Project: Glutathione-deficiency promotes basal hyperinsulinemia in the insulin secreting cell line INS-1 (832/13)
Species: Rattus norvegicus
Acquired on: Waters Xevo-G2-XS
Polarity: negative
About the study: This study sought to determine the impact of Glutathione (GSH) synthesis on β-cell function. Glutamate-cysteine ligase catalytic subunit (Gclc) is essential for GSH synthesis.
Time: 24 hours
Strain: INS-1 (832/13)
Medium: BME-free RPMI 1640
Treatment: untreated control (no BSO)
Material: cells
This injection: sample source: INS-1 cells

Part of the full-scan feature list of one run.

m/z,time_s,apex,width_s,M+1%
779.996,316,6.1e3,2,-
1037.992,316,6.0e3,4,-
427.016,317,5.7e4,5,10
509.018,317,5.2e4,5,13
1090.977,317,5.2e4,3,25
1172.981,317,4.6e4,3,27
492.988,317,4.4e4,5,12
1008.970,317,4.2e4,3,23
942.978,317,1.3e4,3,-
791.981,317,1.2e4,3,-
914.986,317,9.6e3,3,31
873.981,317,8.8e3,3,-
733.032,317,8.2e3,2,-
996.987,317,7.7e3,3,-
729.111,317,6.6e3,8,-
1071.987,317,5.8e3,3,65
1188.976,317,5.5e3,4,-
815.034,317,5.4e3,1,-
642.981,317,7.6e4,4,13
241.009,317,7.1e4,2,6
792.973,317,3.4e4,3,16
874.975,317,3.3e4,4,20
560.977,317,3.3e4,5,13
1076.960,317,2.9e4,3,25
1158.963,317,2.9e4,3,29
710.970,317,2.6e4,4,15
323.015,317,1.6e4,2,-
628.961,317,1.6e4,3,-
405.017,317,1.5e4,2,-
487.019,317,1.3e4,3,-
495.003,317,1.2e4,6,-
651.027,317,1.2e4,2,-
860.983,317,1.2e4,2,-
832.985,317,1.1e4,3,29
866.979,317,9.9e3,2,25
1144.949,317,9.5e3,4,30
750.979,317,9.3e3,3,-
907.978,317,7.7e3,3,38
291.179,317,7.6e3,4,-
989.983,317,6.6e3,3,-
967.973,317,5.6e3,3,-
1083.973,317,5.3e3,2,-
926.967,317,2.3e4,3,23
994.957,317,2.1e4,4,22
263.010,317,1.5e4,5,-
569.020,317,1.4e4,3,-
628.966,317,1.4e4,5,15
784.973,317,1.1e4,3,-
825.974,317,9.3e3,3,29
743.972,317,9.2e3,3,-
709.976,317,6.0e3,3,45
818.963,317,6.0e3,3,-
859.966,317,5.6e3,3,-
885.965,317,5.5e3,4,52
1001.962,317,5.4e3,3,-
900.970,317,5.3e3,3,-
241.013,318,5.7e4,2,7
345.015,318,4.9e4,6,-
410.985,318,4.3e4,6,-
328.983,318,1.5e4,8,-
912.953,318,1.3e4,4,-
413.000,318,9.4e3,7,-
396.970,318,9.0e3,8,-
778.982,318,8.6e3,5,-
919.960,318,7.2e3,3,-
696.984,318,6.6e3,5,-
837.955,318,5.4e3,3,-
762.962,318,5.1e3,5,-
1062.947,318,1.1e4,4,28
141.291,318,1.0e4,4,-
844.966,318,9.4e3,4,-
330.999,318,7.8e3,7,-
980.938,318,7.1e3,4,-
478.973,318,9.2e3,5,-
736.967,318,6.0e3,3,-
830.950,318,5.8e3,5,-
777.966,318,5.6e3,3,-
546.959,318,5.4e3,7,-
600.031,319,3.4e4,2,13
682.033,319,2.4e4,2,16
750.021,319,1.4e4,2,-
764.037,319,1.3e4,2,-
832.026,319,6.2e3,2,-
846.040,319,6.0e3,1,-
870.002,319,5.5e3,3,-
436.024,319,6.8e4,2,9
354.020,319,4.8e4,2,8
518.029,319,4.4e4,2,12
504.009,319,2.7e4,2,14
586.015,319,2.5e4,2,14
668.019,319,2.0e4,2,-
654.002,319,8.9e3,2,-
360.126,319,8.0e3,4,-
736.005,319,6.4e3,2,-
705.995,319,6.2e3,3,-
788.000,319,6.0e3,3,-
623.990,319,5.3e3,3,-
190.014,319,6.5e4,2,5
422.008,319,3.3e4,2,12
340.005,319,2.1e4,2,-
272.018,319,1.7e4,3,-
572.000,319,9.6e3,2,-
483.099,319,9.3e3,7,-
489.994,319,7.7e3,2,-
401.096,319,7.1e3,6,-
258.003,319,5.5e3,2,-
108.011,320,2.7e4,3,-
407.992,320,9.6e3,2,-
325.989,320,5.6e3,2,-
319.094,320,4.8e4,3,11
175.998,320,1.8e4,2,-
112.984,320,9.2e3,4,-
263.096,320,1.0e4,3,16
368.093,320,8.6e3,2,-
246.981,321,1.2e4,12,-
424.122,322,1.6e4,3,20
498.055,322,8.5e3,3,18
402.036,322,6.1e3,3,-
342.118,322,1.7e4,3,20
416.052,322,1.4e4,3,15
334.049,322,1.2e4,3,14
156.026,322,9.1e3,3,-
252.046,322,6.0e3,4,-
222.076,322,5.4e3,3,-
580.058,322,5.4e3,3,33
410.105,322,5.2e3,3,-
170.043,322,4.3e4,3,5
199.069,322,1.1e4,3,-
268.092,322,6.3e3,6,-
88.039,323,2.0e4,4,4
91.048,323,5.6e3,3,-
376.068,323,1.2e4,4,17
294.065,323,4.0e4,3,11
201.025,324,8.1e3,12,-
134.046,324,3.3e4,5,-
347.075,325,1.3e4,5,-
374.091,325,7.9e3,5,13
268.095,325,5.7e3,5,-
135.029,325,5.1e3,5,-
322.068,325,1.6e4,5,12
215.038,325,1.4e4,3,-
196.992,325,1.4e4,6,-
130.060,325,1.2e4,2,-
442.167,325,8.6e3,2,20
165.039,325,8.3e3,5,-
251.097,325,6.5e3,4,-
255.232,325,6.1e3,32,-
287.125,325,5.7e3,4,-
198.049,325,5.3e3,4,-
458.071,325,5.3e3,5,-
337.160,325,5.2e3,2,-
390.142,326,1.1e4,2,18
281.106,326,1.1e4,8,17
150.041,326,9.4e3,11,11
116.070,326,8.5e3,13,8
269.088,326,5.3e3,3,-
406.182,326,5.2e3,2,25
154.946,326,1.5e4,5,-
180.066,326,6.5e3,22,-
172.957,326,2.7e4,4,-
232.925,326,9.0e3,4,-
232.922,327,8.5e3,4,18
187.108,327,6.2e3,3,-
446.061,329,5.6e3,4,-
364.059,329,8.2e3,4,13
255.235,329,5.2e3,2,-
186.037,329,1.9e4,4,-
505.101,329,7.7e3,3,18
341.093,330,1.7e4,3,-
74.023,330,1.5e4,3,-
382.052,330,1.2e4,2,13
423.096,330,1.1e4,3,-
140.031,330,7.1e3,4,-
323.016,330,5.6e3,3,-
623.173,330,5.3e3,2,-
378.130,330,3.3e4,3,15
400.131,330,2.7e4,2,13
203.027,330,2.3e4,4,6
482.130,330,1.1e4,3,-
481.186,330,8.9e3,4,-
564.136,330,8.4e3,3,20
259.383,330,7.3e3,2,-
431.155,330,7.3e3,3,27
541.167,330,5.9e3,2,-
430.155,330,3.1e4,7,23
454.184,330,1.1e4,3,27
130.086,330,8.0e3,18,-
419.161,330,5.7e3,3,20
187.097,332,2.5e4,2,-
386.082,332,1.8e4,2,-
248.973,332,8.5e3,12,-
491.234,332,6.6e3,3,31
245.326,332,3.3e4,2,-
152.994,332,1.9e4,2,-
327.044,332,8.3e3,2,-
513.077,332,7.3e3,2,-
330.020,332,6.3e3,3,-
171.005,332,7.5e3,2,-
78.957,332,7.4e3,3,-
513.073,332,6.5e3,2,-
